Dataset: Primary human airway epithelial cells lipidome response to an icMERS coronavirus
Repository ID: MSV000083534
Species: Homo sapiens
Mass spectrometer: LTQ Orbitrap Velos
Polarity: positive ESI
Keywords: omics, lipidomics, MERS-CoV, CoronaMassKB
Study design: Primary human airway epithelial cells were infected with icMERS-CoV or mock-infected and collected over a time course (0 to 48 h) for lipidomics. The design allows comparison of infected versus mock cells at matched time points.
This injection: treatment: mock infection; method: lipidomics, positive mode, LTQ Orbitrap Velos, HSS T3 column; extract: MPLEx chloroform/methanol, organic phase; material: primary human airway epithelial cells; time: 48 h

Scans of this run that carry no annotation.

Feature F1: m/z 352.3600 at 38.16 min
{"mass_to_charge": [335.322,334.302,316.344,310.313,306.293,296.361,293.055,292.235,282.248,267.030,254.292,226.212,221.164,212.201],
 "intensity": [51,100,13,18,10,33,24,13,8,10,8,7,12,12]}

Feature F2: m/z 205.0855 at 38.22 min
{"mass_to_charge": [189.051,188.226,171.175,164.027,163.032,161.187,149.153,148.062,121.071,119.100,86.089],
 "intensity": [4,100,5,13,47,11,70,15,8,4,4]}

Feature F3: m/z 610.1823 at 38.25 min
{"mass_to_charge": [486.427,418.994,415.035,400.983,355.069,344.974,299.061,285.009,281.050,239.094,221.084,167.055,149.044],
 "intensity": [9,8,10,9,100,5,20,30,11,16,26,5,15]}

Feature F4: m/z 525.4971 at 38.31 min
{"mass_to_charge": [516.401,509.178,508.532,507.470,481.314,469.340,467.370,466.537,465.330,451.483,440.947,440.145,331.227,213.182],
 "intensity": [11,54,89,100,17,10,18,17,47,9,14,8,9,11]}

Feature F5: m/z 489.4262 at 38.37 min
{"mass_to_charge": [489.428,480.840,472.412,471.369,461.337,453.452,445.226,433.373,431.326,430.026,429.270,426.970,415.381,363.200],
 "intensity": [100,7,7,42,3,5,5,12,7,7,8,3,4,4]}

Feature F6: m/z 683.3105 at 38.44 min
{"mass_to_charge": [666.371,665.549,664.510,623.577,598.156,585.685,563.625,429.133],
 "intensity": [100,21,6,3,4,4,5,8]}

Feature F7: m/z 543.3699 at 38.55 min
{"mass_to_charge": [526.480,525.386,515.016,508.490,499.423,496.539,487.342,485.509,484.183,483.129,480.206,467.413,458.192,428.470],
 "intensity": [78,100,11,53,14,20,44,27,12,29,12,15,23,19]}

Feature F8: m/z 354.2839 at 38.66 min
{"mass_to_charge": [337.277,336.339,313.259,312.380,175.096,103.092],
 "intensity": [36,15,3,85,58,100]}

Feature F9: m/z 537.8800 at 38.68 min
{"mass_to_charge": [478.864,453.857,419.851,360.838,322.914,304.904,301.058,300.062,299.061,282.051,281.050,263.900,167.055,149.044],
 "intensity": [52,13,100,26,41,24,13,14,23,9,10,10,10,21]}

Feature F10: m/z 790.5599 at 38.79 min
{"mass_to_charge": [773.645,772.603,705.521,605.611,482.302,481.373,430.225,429.267],
 "intensity": [4,9,3,100,14,13,5,4]}

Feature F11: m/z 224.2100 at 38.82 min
{"mass_to_charge": [207.230,206.106,182.132,181.180,167.091,164.119,152.153,138.116,127.072,124.105,113.129,110.093],
 "intensity": [8,13,13,12,29,8,100,74,6,99,6,36]}

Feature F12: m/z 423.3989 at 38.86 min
{"mass_to_charge": [406.343,405.409,387.438,367.320,365.247,363.396,321.308,279.182,165.154,151.146,137.140,123.124,111.067,95.097],
 "intensity": [19,100,18,60,11,11,6,6,7,5,8,12,6,7]}

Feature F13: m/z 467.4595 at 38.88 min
{"mass_to_charge": [458.966,450.519,449.390,432.477,423.233,411.390,409.300,407.313,383.154,382.126,365.408,349.366,347.139,327.150],
 "intensity": [16,41,100,10,10,22,15,39,16,13,61,13,12,9]}

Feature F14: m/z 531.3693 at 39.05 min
{"mass_to_charge": [514.447,513.535,512.526,495.328,486.946,475.539,473.454,472.215,471.105,459.365,457.836,446.226,389.153,291.307],
 "intensity": [20,100,13,10,8,22,48,12,12,11,13,16,10,8]}

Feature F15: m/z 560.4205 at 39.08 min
{"mass_to_charge": [551.656,543.533,542.468,541.495,525.337,517.576,516.731,502.543,500.395,474.859,473.425,442.346,223.196,222.280],
 "intensity": [6,49,58,21,12,10,20,12,10,14,100,20,8,11]}

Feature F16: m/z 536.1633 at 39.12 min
{"mass_to_charge": [417.856,415.036,359.028,344.976,341.017,326.965,299.061,281.051,239.095,225.043,223.063,221.084,167.055,149.045],
 "intensity": [5,18,13,33,5,3,100,57,7,8,8,11,24,62]}

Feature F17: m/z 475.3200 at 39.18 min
{"mass_to_charge": [475.325,419.260,418.257,363.198,362.195,361.193,318.921,307.136,306.919,306.132,300.909,288.909],
 "intensity": [12,57,15,100,73,12,4,6,7,6,9,8]}

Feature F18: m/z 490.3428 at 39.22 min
{"mass_to_charge": [482.748,474.386,473.434,456.373,455.327,434.447,433.427,431.219,429.416,417.175,407.024,406.159,403.369,371.248],
 "intensity": [14,21,100,7,11,12,18,19,6,8,6,12,7,8]}

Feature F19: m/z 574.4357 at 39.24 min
{"mass_to_charge": [557.478,556.547,555.603,539.419,538.389,518.442,517.454,516.451,514.352,513.371,489.156,475.404,474.365,473.334],
 "intensity": [30,36,39,12,12,10,24,9,13,9,17,70,81,100]}

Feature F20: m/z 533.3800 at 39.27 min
{"mass_to_charge": [492.881,474.870,433.867,418.257,415.859,362.194,347.922,322.914,317.911,306.919,304.903,300.909,288.908,263.900],
 "intensity": [48,100,18,22,29,19,28,25,16,30,13,32,42,11]}

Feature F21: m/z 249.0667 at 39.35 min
{"mass_to_charge": [232.134,231.109,221.079,207.113,205.157,192.137,191.162,189.182,176.152,171.045,148.977,137.135,132.082,118.101],
 "intensity": [7,36,6,11,3,18,6,11,5,4,5,4,100,32]}

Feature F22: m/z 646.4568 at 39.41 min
{"mass_to_charge": [641.259,629.518,628.534,627.508,611.436,610.461,602.369,588.497,586.464,548.865,544.522,174.132,156.106],
 "intensity": [3,27,95,4,4,3,5,4,10,5,3,100,44]}

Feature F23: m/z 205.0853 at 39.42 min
{"mass_to_charge": [188.221,187.185,177.015,163.991,151.168,149.166,146.950,145.187,135.110,123.159,116.153,109.090,108.085,104.089],
 "intensity": [69,100,20,34,16,89,53,10,30,27,7,13,8,15]}

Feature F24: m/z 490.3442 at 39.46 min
{"mass_to_charge": [473.422,472.341,455.360,445.989,434.375,433.652,432.222,431.324,430.346,426.905,405.177,403.238,402.119,391.348],
 "intensity": [100,88,10,13,31,18,14,12,15,10,21,13,11,12]}

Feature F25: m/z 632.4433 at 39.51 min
{"mass_to_charge": [615.509,614.480,597.535,573.352,572.400,547.221,545.467,527.510,520.620,519.893,474.669,375.392,160.027,142.150],
 "intensity": [11,100,6,4,4,12,6,5,6,4,3,3,39,24]}

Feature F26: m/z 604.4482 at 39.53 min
{"mass_to_charge": [587.602,586.719,585.958,561.367,560.619,546.345,545.221,544.066,542.162,519.384,517.424,506.481,473.373,132.138],
 "intensity": [100,79,27,14,15,20,25,27,15,22,14,14,13,60]}

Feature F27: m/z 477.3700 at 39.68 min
{"mass_to_charge": [469.291,460.263,459.367,441.373,431.516,421.431,420.230,419.326,417.444,416.771,403.425,392.925,357.202,209.210],
 "intensity": [7,45,100,12,9,12,8,17,6,6,8,6,7,17]}

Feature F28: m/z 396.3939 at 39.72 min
{"mass_to_charge": [388.304,380.126,379.253,378.364,368.456,361.399,352.130,350.405,339.402,337.408,336.273,296.340,282.261,249.183],
 "intensity": [4,4,28,100,16,4,4,6,6,8,8,5,5,6]}

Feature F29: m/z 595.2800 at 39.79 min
{"mass_to_charge": [578.914,578.120,576.793,547.739,539.331,537.281,534.988,510.421,491.203,488.247,479.058,322.134,239.214],
 "intensity": [8,100,15,3,4,3,8,4,6,3,5,28,24]}

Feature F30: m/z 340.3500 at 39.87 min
{"mass_to_charge": [323.384,322.376,305.363,304.368,269.288,255.247,241.288],
 "intensity": [38,100,20,59,3,4,3]}

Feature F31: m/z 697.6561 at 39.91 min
{"mass_to_charge": [681.597,680.527,679.529,667.818,654.331,639.609,638.527,637.486,635.812,612.273,600.621,599.702,577.689,360.344],
 "intensity": [13,26,41,8,11,13,53,10,8,16,29,100,16,9]}

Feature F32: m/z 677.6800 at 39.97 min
{"mass_to_charge": [340.358,339.381,338.373,322.374],
 "intensity": [55,100,53,4]}

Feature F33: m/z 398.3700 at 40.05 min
{"mass_to_charge": [381.352,380.381,366.406,362.257,356.433,352.394,313.182,300.237,299.245,272.295,219.072,199.173,128.081,111.131],
 "intensity": [100,60,6,8,8,12,12,7,32,8,7,8,13,9]}

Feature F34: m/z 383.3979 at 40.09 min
{"mass_to_charge": [366.391,365.341,355.313,347.321,339.272,337.392,327.272,324.220,323.256,295.119,285.307,284.351,281.336,253.220],
 "intensity": [31,100,13,8,8,11,7,9,16,10,54,9,7,7]}

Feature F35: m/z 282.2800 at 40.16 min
{"mass_to_charge": [265.294,264.204,247.237,222.131,212.241,198.178,184.232,170.176,135.127],
 "intensity": [100,10,49,5,3,3,4,4,3]}

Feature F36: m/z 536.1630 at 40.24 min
{"mass_to_charge": [476.869,417.856,415.035,359.027,358.843,344.975,341.017,320.918,299.061,281.050,223.063,221.084,167.055,149.045],
 "intensity": [27,24,43,17,6,22,8,8,100,54,10,10,19,47]}

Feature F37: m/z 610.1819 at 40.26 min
{"mass_to_charge": [418.993,415.035,400.983,355.069,344.975,299.061,285.009,281.050,239.094,221.084,167.055,149.044],
 "intensity": [9,10,9,100,5,22,27,11,17,25,6,16]}

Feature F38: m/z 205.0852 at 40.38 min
{"mass_to_charge": [188.133,187.171,164.024,161.134,159.084,158.088,149.133,146.097,145.105,143.030,135.142,134.144,121.118,104.128],
 "intensity": [100,36,10,7,6,8,58,6,4,6,6,14,19,5]}

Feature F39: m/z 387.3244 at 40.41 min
{"mass_to_charge": [370.321,369.319,352.337,331.209,219.136,201.074,173.175],
 "intensity": [66,13,11,4,8,100,8]}

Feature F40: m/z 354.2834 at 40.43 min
{"mass_to_charge": [337.253,336.377,312.329,294.348,175.086,118.119,103.034],
 "intensity": [45,20,14,9,61,3,100]}

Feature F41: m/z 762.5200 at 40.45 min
{"mass_to_charge": [745.656,744.714,730.659,716.871,703.273,697.326,677.217,621.698,577.689,435.347,433.322,283.252,185.139,184.048],
 "intensity": [10,47,12,15,9,10,7,8,100,10,7,10,10,59]}

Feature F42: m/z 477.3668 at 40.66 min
{"mass_to_charge": [460.406,459.365,441.522,435.274,432.939,421.456,420.392,419.516,417.458,401.384,392.803,389.318,357.295,209.168],
 "intensity": [38,100,8,5,4,13,4,10,12,4,6,5,7,4]}

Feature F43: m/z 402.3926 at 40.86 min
{"mass_to_charge": [385.201,384.289,361.191,344.177,342.177,338.976,325.275,317.080,283.347,191.146,155.199,115.020,99.123,97.130],
 "intensity": [68,52,7,18,10,10,9,8,21,8,7,100,8,16]}

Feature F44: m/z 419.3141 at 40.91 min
{"mass_to_charge": [401.324,293.141,289.219,275.049,261.165,149.026,127.048,85.074,71.038],
 "intensity": [7,42,3,100,3,8,77,21,9]}

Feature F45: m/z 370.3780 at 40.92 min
{"mass_to_charge": [352.359,329.007,310.997,268.950,195.036,118.983,116.968],
 "intensity": [5,3,6,7,100,3,21]}

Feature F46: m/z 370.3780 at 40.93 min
{"mass_to_charge": [353.354,352.397,328.918,327.201,325.343,314.304,312.312,311.111,310.331,256.195,254.275,195.086,128.164,125.072],
 "intensity": [38,100,80,8,22,13,8,11,25,8,7,16,7,8]}

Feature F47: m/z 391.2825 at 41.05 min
{"mass_to_charge": [373.368,279.166,261.160,167.064,148.982,113.092,71.092],
 "intensity": [10,100,18,23,92,35,15]}

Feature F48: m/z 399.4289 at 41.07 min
{"mass_to_charge": [382.377,381.318,343.313,299.194,255.197,199.052,129.078],
 "intensity": [7,23,4,100,21,13,5]}

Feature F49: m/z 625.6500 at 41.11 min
{"mass_to_charge": [607.508,314.330,313.327,312.300],
 "intensity": [7,44,100,50]}

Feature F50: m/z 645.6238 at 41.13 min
{"mass_to_charge": [628.636,627.782,598.682,587.828,583.500,561.304,533.460,334.305],
 "intensity": [9,10,5,4,3,5,5,100]}

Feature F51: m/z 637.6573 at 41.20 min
{"mass_to_charge": [628.988,620.566,619.603,582.460,581.306,577.408,327.263,326.309,312.266],
 "intensity": [3,4,9,5,29,3,4,100,22]}

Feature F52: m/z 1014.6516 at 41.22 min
{"mass_to_charge": [996.967,984.121,979.043,972.668,968.467,954.734,930.308,927.689,852.753,690.668,689.895,528.665,510.661],
 "intensity": [21,5,4,4,3,6,6,5,65,36,8,100,17]}

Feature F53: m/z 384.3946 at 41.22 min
{"mass_to_charge": [366.373,356.351,338.373,338.346,323.330,298.311,163.132,128.953,119.070,103.075,95.085],
 "intensity": [10,5,8,8,84,3,10,4,5,100,5]}

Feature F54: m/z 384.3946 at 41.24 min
{"mass_to_charge": [367.381,366.408,349.423,342.329,339.299,337.350,325.202,324.315,323.386,300.241,299.150,268.306,175.106,103.067],
 "intensity": [44,74,8,4,4,42,6,8,100,11,5,4,30,42]}

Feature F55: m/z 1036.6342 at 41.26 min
{"mass_to_charge": [875.711,874.742],
 "intensity": [41,100]}

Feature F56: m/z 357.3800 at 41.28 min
{"mass_to_charge": [349.055,340.298,339.392,315.142,313.308,312.363,301.344,297.351,266.939,254.748,245.164,241.006,209.220,115.082],
 "intensity": [18,37,100,14,11,61,10,11,11,12,48,9,12,17]}

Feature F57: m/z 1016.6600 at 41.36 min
{"mass_to_charge": [999.560,998.563,956.750,932.728,931.495,895.948,866.303,854.704,692.807,691.864,530.626,529.662,528.644,510.664],
 "intensity": [22,23,24,11,25,10,14,100,10,15,60,78,60,15]}

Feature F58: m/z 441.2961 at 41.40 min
{"mass_to_charge": [424.394,423.220,405.415,397.326,395.274,382.815,381.337,367.229,357.196,356.156,315.303,301.326,283.285,269.222],
 "intensity": [31,81,12,9,9,15,33,12,19,8,100,8,8,12]}

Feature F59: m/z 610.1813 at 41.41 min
{"mass_to_charge": [418.994,415.035,400.983,355.069,344.975,299.061,285.009,281.050,268.977,239.094,225.043,221.084,167.055,149.044],
 "intensity": [19,7,23,97,13,47,100,30,6,36,8,50,17,43]}

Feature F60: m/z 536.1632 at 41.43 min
{"mass_to_charge": [476.869,417.856,415.035,359.027,344.975,341.016,299.061,281.050,264.268,239.094,223.063,221.084,167.055,149.044],
 "intensity": [15,13,40,15,20,7,100,53,5,7,9,10,19,49]}

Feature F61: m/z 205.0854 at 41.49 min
{"mass_to_charge": [190.175,176.853,169.128,163.984,163.153,161.962,161.192,159.116,158.032,148.937,147.165,120.911,109.071,105.136],
 "intensity": [7,17,8,7,26,6,15,6,7,100,27,5,9,24]}

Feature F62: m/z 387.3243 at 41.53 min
{"mass_to_charge": [370.336,369.277,331.223,219.166,201.113,173.153],
 "intensity": [4,13,5,10,100,6]}

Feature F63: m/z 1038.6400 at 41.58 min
{"mass_to_charge": [877.741,876.797,875.727,874.769],
 "intensity": [13,73,100,20]}

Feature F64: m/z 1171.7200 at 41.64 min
{"mass_to_charge": [1154.369,1139.522,1100.021,1086.651,1064.564,1010.706,986.634,985.381,874.877,837.773,731.193,673.637,628.020,612.444],
 "intensity": [59,61,43,100,44,54,57,82,48,50,40,49,39,37]}

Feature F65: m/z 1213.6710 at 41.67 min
{"mass_to_charge": [900.599,720.535,336.066,226.068,132.987],
 "intensity": [31,4,100,5,11]}

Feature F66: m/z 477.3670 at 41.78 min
{"mass_to_charge": [477.366,460.334,459.469,458.744,441.532,421.397,419.365,417.408,413.426,403.364,393.119,357.189,333.370,319.271],
 "intensity": [37,50,100,17,11,8,7,24,6,11,8,13,5,5]}

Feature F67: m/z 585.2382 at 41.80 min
{"mass_to_charge": [568.090,566.655,339.950,211.132],
 "intensity": [100,4,12,22]}

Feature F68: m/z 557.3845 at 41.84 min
{"mass_to_charge": [549.242,540.512,539.436,525.568,521.330,513.544,501.424,500.301,499.508,497.344,494.482,472.392,441.258,372.388],
 "intensity": [26,25,100,6,6,8,29,6,27,22,12,7,6,7]}

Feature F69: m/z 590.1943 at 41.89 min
{"mass_to_charge": [590.193,555.258,311.253,301.078,291.231,283.222,252.778,247.204,165.091,138.024,133.085,113.939],
 "intensity": [100,7,6,6,14,7,5,10,9,6,28,5]}

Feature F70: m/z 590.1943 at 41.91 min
{"mass_to_charge": [573.553,572.568,571.739,554.440,538.468,532.066,530.498,529.633,527.629,505.300,472.462,323.185,308.267,280.236],
 "intensity": [100,41,21,5,5,8,8,16,5,7,6,5,12,23]}

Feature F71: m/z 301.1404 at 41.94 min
{"mass_to_charge": [284.137,283.355,282.726,265.214,255.217,245.031,244.255,227.098,217.153,197.173,181.220,148.995,137.120,128.995],
 "intensity": [15,100,38,10,25,23,7,8,32,7,8,10,9,8]}

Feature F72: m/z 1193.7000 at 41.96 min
{"mass_to_charge": [1193.690,1149.706,902.605,901.601,900.596],
 "intensity": [7,7,100,43,16]}

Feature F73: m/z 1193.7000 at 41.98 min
{"mass_to_charge": [1175.844,1150.005,902.730,901.734,900.758],
 "intensity": [6,4,100,42,17]}

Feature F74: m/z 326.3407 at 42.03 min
{"mass_to_charge": [326.340,309.185,308.302,290.224,284.260,281.284,279.240,268.314,267.238,266.301,251.110,241.159,183.145,85.116],
 "intensity": [100,9,25,7,20,4,4,5,5,7,5,3,3,4]}

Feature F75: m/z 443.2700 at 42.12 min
{"mass_to_charge": [426.430,425.347,388.309,387.269,383.210,331.261],
 "intensity": [4,12,7,100,3,4]}

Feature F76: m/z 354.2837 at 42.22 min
{"mass_to_charge": [337.282,336.382,284.349,175.092,103.052],
 "intensity": [40,13,23,57,100]}

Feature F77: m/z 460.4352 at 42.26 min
{"mass_to_charge": [443.286,442.275,425.372,404.210,402.358,376.447,375.042,356.813,343.409,155.128,131.036,125.115,113.084,111.145],
 "intensity": [30,19,7,5,5,8,7,5,9,8,100,7,21,6]}

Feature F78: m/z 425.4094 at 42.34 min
{"mass_to_charge": [416.903,408.434,407.392,390.335,389.409,379.248,369.367,367.354,365.217,351.306,341.367,340.229,323.300,309.321],
 "intensity": [8,46,100,12,21,9,15,16,20,7,14,12,9,9]}

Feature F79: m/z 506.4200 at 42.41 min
{"mass_to_charge": [497.510,489.526,488.475,478.790,470.398,463.123,462.503,449.384,448.184,447.415,421.084,419.288,386.278,302.214],
 "intensity": [18,36,100,11,10,9,8,10,9,7,18,8,10,6]}

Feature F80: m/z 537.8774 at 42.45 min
{"mass_to_charge": [478.864,453.857,436.853,419.851,417.033,416.036,360.838,322.914,304.903,301.057,300.062,299.061,281.050,149.044],
 "intensity": [100,18,11,96,12,11,23,45,22,13,18,25,14,19]}

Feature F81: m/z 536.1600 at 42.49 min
{"mass_to_charge": [503.106,476.869,417.856,415.036,359.028,344.976,341.017,299.061,281.050,239.094,223.063,221.084,167.055,149.045],
 "intensity": [7,36,20,48,15,15,7,100,50,7,10,9,16,38]}

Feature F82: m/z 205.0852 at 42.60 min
{"mass_to_charge": [187.204,177.155,163.955,163.013,162.030,161.164,149.074,147.067,146.133,145.071,135.081,123.097,108.076,105.126],
 "intensity": [40,12,25,57,7,19,100,20,13,17,13,6,13,13]}

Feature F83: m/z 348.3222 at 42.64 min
{"mass_to_charge": [338.658,331.207,330.406,329.754,320.334,313.340,306.115,304.993,303.236,290.283,288.243,278.324,262.948,154.108],
 "intensity": [14,78,100,25,14,23,26,31,19,16,38,17,28,22]}

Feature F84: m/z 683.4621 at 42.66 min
{"mass_to_charge": [624.433,500.443,146.981],
 "intensity": [32,100,21]}

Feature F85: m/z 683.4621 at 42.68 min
{"mass_to_charge": [666.355,665.412,625.441,624.579,623.809,605.709,563.801,429.135,400.371,355.203,341.103,309.339],
 "intensity": [79,8,6,100,18,3,4,20,3,4,5,3]}

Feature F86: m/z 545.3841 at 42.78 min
{"mass_to_charge": [528.513,527.652,526.776,516.823,509.481,500.577,499.544,488.363,487.313,485.430,484.740,473.972,471.330,283.041],
 "intensity": [14,100,34,8,14,13,12,11,18,21,10,8,9,8]}

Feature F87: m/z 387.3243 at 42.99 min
{"mass_to_charge": [369.380,331.242,243.191,219.225,217.238,201.958,201.126,173.076],
 "intensity": [11,4,6,11,4,3,100,12]}

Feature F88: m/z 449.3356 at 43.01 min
{"mass_to_charge": [432.272,431.371,421.221,413.414,393.427,391.303,389.370,364.120,349.407,335.405,327.120,307.350,233.274,213.079],
 "intensity": [20,100,4,18,16,10,7,4,7,6,4,5,4,5]}

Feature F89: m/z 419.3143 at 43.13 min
{"mass_to_charge": [401.314,293.189,275.131,149.033,127.052,85.113,71.093],
 "intensity": [4,13,100,20,34,9,4]}

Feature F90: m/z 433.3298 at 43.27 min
{"mass_to_charge": [416.415,415.452,375.362,373.317,322.986,320.945,307.272,293.164,289.184,275.123,149.136,141.083,99.123,85.098],
 "intensity": [27,83,13,18,43,35,50,100,66,86,18,67,18,51]}

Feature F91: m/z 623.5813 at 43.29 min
{"mass_to_charge": [606.511,605.605,587.367,580.767,567.506,564.352,563.503,550.331,547.600,361.367,337.312,286.225,228.221],
 "intensity": [7,21,3,4,13,4,5,3,35,5,3,100,3]}
